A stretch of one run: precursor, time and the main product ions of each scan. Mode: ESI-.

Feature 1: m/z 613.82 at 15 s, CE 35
345.09 | 100

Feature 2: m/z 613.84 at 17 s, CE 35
211.27 | 100

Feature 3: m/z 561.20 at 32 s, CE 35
266.31 | 100

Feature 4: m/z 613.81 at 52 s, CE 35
183.68 | 100

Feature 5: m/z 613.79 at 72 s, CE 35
294.53 | 100

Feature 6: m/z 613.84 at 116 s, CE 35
560.95 | 100

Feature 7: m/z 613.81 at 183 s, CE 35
438.35 | 100

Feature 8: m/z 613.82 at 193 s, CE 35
430.98 | 100

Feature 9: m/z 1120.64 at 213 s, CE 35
704.89 | 100

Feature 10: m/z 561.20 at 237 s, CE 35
241.75 | 100

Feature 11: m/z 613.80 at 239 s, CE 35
408.90 | 100

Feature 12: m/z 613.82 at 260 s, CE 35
573.33 | 100

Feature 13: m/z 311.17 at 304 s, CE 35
164.78 | 6
175.03 | 7
183.09 | 66
222.08 | 5
223.08 | 5
229.20 | 7
249.87 | 5
252.83 | 6
262.99 | 7
266.13 | 13
266.89 | 84
267.62 | 15
280.74 | 5
281.92 | 12
283.03 | 15
288.65 | 5
291.17 | 5
292.86 | 100
293.79 | 56

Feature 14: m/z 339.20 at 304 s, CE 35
190.87 | 13
191.97 | 5
192.95 | 14
248.80 | 14
250.73 | 5
292.95 | 9
294.20 | 9
294.93 | 100
296.03 | 17
311.90 | 4
320.85 | 21
321.80 | 6

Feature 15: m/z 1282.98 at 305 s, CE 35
1046.56 | 100
1136.47 | 67
1138.32 | 42
1193.32 | 48

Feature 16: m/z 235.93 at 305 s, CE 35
101.08 | 9
140.03 | 5
145.83 | 100
163.09 | 7
178.97 | 9
190.99 | 5
191.84 | 42
193.73 | 16
208.15 | 30
215.80 | 21
217.11 | 9
217.82 | 33

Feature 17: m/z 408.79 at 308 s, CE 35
334.81 | 9
364.77 | 100

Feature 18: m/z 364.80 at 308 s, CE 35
320.83 | 14
334.79 | 100
352.71 | 21

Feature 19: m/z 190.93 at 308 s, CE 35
146.84 | 100

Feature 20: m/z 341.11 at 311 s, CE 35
112.93 | 12
118.98 | 19
130.99 | 7
142.81 | 24
148.86 | 6
161.02 | 10
179.00 | 100
294.91 | 21
296.88 | 73
313.07 | 5
322.89 | 33

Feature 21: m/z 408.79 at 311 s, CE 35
171.26 | 5
242.86 | 4
263.85 | 9
308.19 | 8
311.89 | 11
321.65 | 9
334.94 | 9
339.02 | 5
344.86 | 13
349.05 | 22
350.80 | 14
352.79 | 16
361.87 | 4
362.94 | 24
364.31 | 43
364.94 | 100
365.62 | 17
376.93 | 13

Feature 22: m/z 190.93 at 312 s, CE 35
146.82 | 100

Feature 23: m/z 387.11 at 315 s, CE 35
341.16 | 100

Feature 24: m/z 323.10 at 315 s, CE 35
113.01 | 44
118.92 | 19
124.93 | 24
131.03 | 7
137.00 | 7
143.11 | 8
161.00 | 37
166.95 | 10
179.00 | 10
203.25 | 16
210.92 | 6
215.13 | 13
232.93 | 36
234.23 | 7
235.25 | 11
248.93 | 6
251.16 | 14
277.00 | 77
278.88 | 20
281.49 | 6
305.04 | 100
306.14 | 11

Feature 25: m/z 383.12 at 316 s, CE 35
293.00 | 5
295.12 | 4
323.20 | 42
336.67 | 11
338.77 | 11
341.21 | 100
364.81 | 5
366.08 | 5

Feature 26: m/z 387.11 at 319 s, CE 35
341.23 | 100

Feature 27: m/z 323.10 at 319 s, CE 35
97.04 | 5
100.96 | 6
113.00 | 27
143.04 | 20
160.86 | 28
163.33 | 11
179.08 | 8
195.24 | 7
198.39 | 9
202.67 | 6
221.04 | 11
232.98 | 22
245.25 | 4
275.27 | 18
277.11 | 68
278.98 | 22
279.81 | 4
286.88 | 10
293.37 | 5
301.14 | 4
305.11 | 100

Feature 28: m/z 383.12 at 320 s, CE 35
293.71 | 5
323.05 | 44
336.79 | 6
337.43 | 6
338.77 | 6
341.27 | 100

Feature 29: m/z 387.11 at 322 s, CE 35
341.21 | 100

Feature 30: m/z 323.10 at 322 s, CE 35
98.82 | 15
113.07 | 17
129.18 | 10
143.00 | 70
161.02 | 14
167.06 | 14
169.29 | 12
179.30 | 11
203.21 | 10
214.94 | 8
221.15 | 7
233.19 | 14
245.11 | 11
251.00 | 52
262.91 | 17
275.14 | 8
276.75 | 61
277.38 | 100
278.89 | 25
287.10 | 8
293.06 | 11
305.14 | 85

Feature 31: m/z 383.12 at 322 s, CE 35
161.13 | 4
322.98 | 72
337.27 | 14
339.08 | 11
341.12 | 100
365.03 | 6

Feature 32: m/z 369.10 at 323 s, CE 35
323.13 | 100
324.97 | 5
350.86 | 12

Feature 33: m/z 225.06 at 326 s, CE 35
111.06 | 6
147.32 | 9
151.31 | 5
152.96 | 5
165.14 | 8
178.93 | 100
180.87 | 14
189.02 | 11
197.04 | 7
205.20 | 6
206.91 | 38

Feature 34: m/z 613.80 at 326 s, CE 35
360.81 | 31
467.16 | 46
521.81 | 11
523.85 | 46
524.95 | 15
525.74 | 17
539.45 | 25
545.23 | 22
565.33 | 6
567.26 | 92
567.95 | 37
590.98 | 70
595.63 | 35
599.43 | 100
604.69 | 15

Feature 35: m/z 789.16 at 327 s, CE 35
642.88 | 12
661.14 | 63
704.94 | 14
738.22 | 45
742.54 | 21
743.20 | 100
756.67 | 30
770.67 | 26

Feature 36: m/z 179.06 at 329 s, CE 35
86.88 | 23
89.17 | 38
100.96 | 6
107.06 | 4
112.78 | 18
116.91 | 23
119.00 | 7
123.03 | 11
131.14 | 5
132.90 | 10
134.98 | 100
137.07 | 5
143.01 | 32
148.97 | 9
151.11 | 26
152.19 | 10
161.00 | 30

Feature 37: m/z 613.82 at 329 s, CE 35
477.00 | 7
496.11 | 8
525.88 | 25
539.65 | 14
541.51 | 27
546.82 | 9
567.49 | 36
568.95 | 16
583.40 | 38
586.38 | 23
590.73 | 100
595.79 | 31

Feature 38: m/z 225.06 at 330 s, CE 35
135.17 | 6
179.01 | 100
180.89 | 7
205.15 | 12
206.97 | 30

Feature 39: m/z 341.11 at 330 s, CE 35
112.96 | 50
118.88 | 66
124.99 | 11
143.28 | 26
144.16 | 14
179.25 | 19
179.96 | 100
205.99 | 16
246.10 | 16
270.01 | 22
280.83 | 21
297.00 | 35
298.07 | 15
299.09 | 36
301.21 | 13
322.14 | 20
323.10 | 25
324.82 | 22

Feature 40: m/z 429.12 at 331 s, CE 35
340.98 | 5
383.02 | 100
384.90 | 9
385.78 | 8

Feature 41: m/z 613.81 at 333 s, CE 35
467.88 | 39
523.74 | 42
525.74 | 22
534.76 | 9
541.04 | 22
567.08 | 100
567.72 | 35
569.51 | 41
576.43 | 68
585.98 | 67
591.12 | 33
592.78 | 99

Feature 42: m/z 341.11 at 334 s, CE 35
112.97 | 63
114.00 | 27
119.06 | 28
143.08 | 15
149.54 | 20
162.03 | 28
179.03 | 37
180.04 | 43
230.03 | 20
276.53 | 53
295.22 | 10
296.38 | 97
297.94 | 17
299.11 | 43
323.92 | 100
325.23 | 26

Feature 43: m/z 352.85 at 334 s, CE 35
218.91 | 9
262.88 | 100
264.93 | 12
306.93 | 25
308.95 | 14
324.45 | 9
325.06 | 5
335.05 | 4

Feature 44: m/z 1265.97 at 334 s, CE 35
905.55 | 37
961.01 | 28
1006.33 | 75
1105.93 | 100

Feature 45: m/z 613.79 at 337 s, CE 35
458.06 | 21
467.99 | 40
496.20 | 15
524.14 | 13
525.87 | 81
545.61 | 23
551.97 | 34
567.07 | 36
575.84 | 23
577.18 | 13
583.62 | 57
590.31 | 91
591.26 | 53
600.42 | 100

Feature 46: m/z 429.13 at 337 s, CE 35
310.99 | 4
341.17 | 9
383.16 | 100
385.18 | 12
387.55 | 4
407.01 | 5

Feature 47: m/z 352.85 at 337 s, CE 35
163.01 | 6
191.14 | 7
218.92 | 13
262.85 | 100
264.92 | 11
307.17 | 18
308.91 | 17
324.09 | 5
335.08 | 12

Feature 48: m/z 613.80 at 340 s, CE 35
541.91 | 33
551.17 | 42
570.09 | 63
578.62 | 32
588.72 | 100

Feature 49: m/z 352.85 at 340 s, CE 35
153.03 | 7
218.90 | 8
262.84 | 100
264.99 | 19
304.97 | 5
306.19 | 11
307.16 | 16
308.95 | 14
334.43 | 4
343.91 | 11

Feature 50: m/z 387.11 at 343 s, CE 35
341.19 | 100

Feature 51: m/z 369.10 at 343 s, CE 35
323.17 | 100
351.04 | 9

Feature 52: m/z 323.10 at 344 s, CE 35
113.14 | 19
124.97 | 13
137.03 | 5
142.90 | 6
161.04 | 51
178.83 | 4
185.28 | 11
214.91 | 9
232.01 | 4
233.15 | 17
250.91 | 10
277.03 | 100
278.94 | 17
280.20 | 12
305.13 | 43

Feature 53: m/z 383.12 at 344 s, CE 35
323.15 | 30
337.02 | 8
339.19 | 8
341.19 | 100
364.86 | 5

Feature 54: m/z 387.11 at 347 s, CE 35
341.18 | 100

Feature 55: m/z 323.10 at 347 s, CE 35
112.89 | 20
125.12 | 8
142.97 | 20
161.06 | 5
167.12 | 13
176.88 | 12
178.09 | 7
178.85 | 8
184.94 | 6
215.02 | 9
231.25 | 14
233.03 | 33
234.11 | 7
245.06 | 6
246.08 | 8
251.05 | 20
251.93 | 6
263.13 | 14
277.10 | 70
278.66 | 63
292.89 | 15
305.10 | 100

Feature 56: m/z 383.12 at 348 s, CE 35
185.12 | 6
294.83 | 8
296.18 | 4
321.28 | 12
323.22 | 64
335.51 | 5
337.13 | 15
338.65 | 11
340.02 | 5
341.22 | 100
364.99 | 6
374.46 | 15

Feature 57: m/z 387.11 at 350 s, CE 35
341.22 | 100

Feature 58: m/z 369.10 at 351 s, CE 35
279.80 | 5
323.20 | 100

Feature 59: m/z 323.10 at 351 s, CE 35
96.80 | 6
100.89 | 10
113.04 | 50
115.33 | 6
142.94 | 6
155.44 | 13
159.02 | 7
160.99 | 24
167.17 | 8
172.97 | 6
174.98 | 11
185.21 | 7
193.04 | 7
197.14 | 9
203.07 | 29
232.96 | 50
251.04 | 28
277.24 | 47
278.99 | 59
292.93 | 30
304.89 | 100
323.06 | 9

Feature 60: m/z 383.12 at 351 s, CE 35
244.98 | 6
323.06 | 48
337.03 | 13
338.93 | 8
341.25 | 100
342.91 | 4
365.16 | 6
374.42 | 7

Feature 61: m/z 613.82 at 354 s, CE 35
468.02 | 12
501.04 | 8
521.58 | 13
525.89 | 19
563.65 | 30
566.66 | 5
567.76 | 100
569.77 | 38
575.03 | 8
581.31 | 14
582.21 | 9
591.32 | 17
592.28 | 32
600.20 | 10

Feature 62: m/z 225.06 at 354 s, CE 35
143.02 | 6
179.08 | 100
180.95 | 5
195.20 | 6
205.02 | 13
206.93 | 54

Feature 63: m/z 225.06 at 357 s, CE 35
179.05 | 100
180.94 | 6
183.08 | 7
195.20 | 4
197.09 | 9
205.05 | 6
207.06 | 31

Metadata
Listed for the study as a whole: food metagenome, blank sample
Acquired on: LTQ-FT (Thermo Fisher Scientific)
Sample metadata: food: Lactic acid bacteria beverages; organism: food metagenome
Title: Untargeted metabolome analysis of foods using LC-MS (1)
Repository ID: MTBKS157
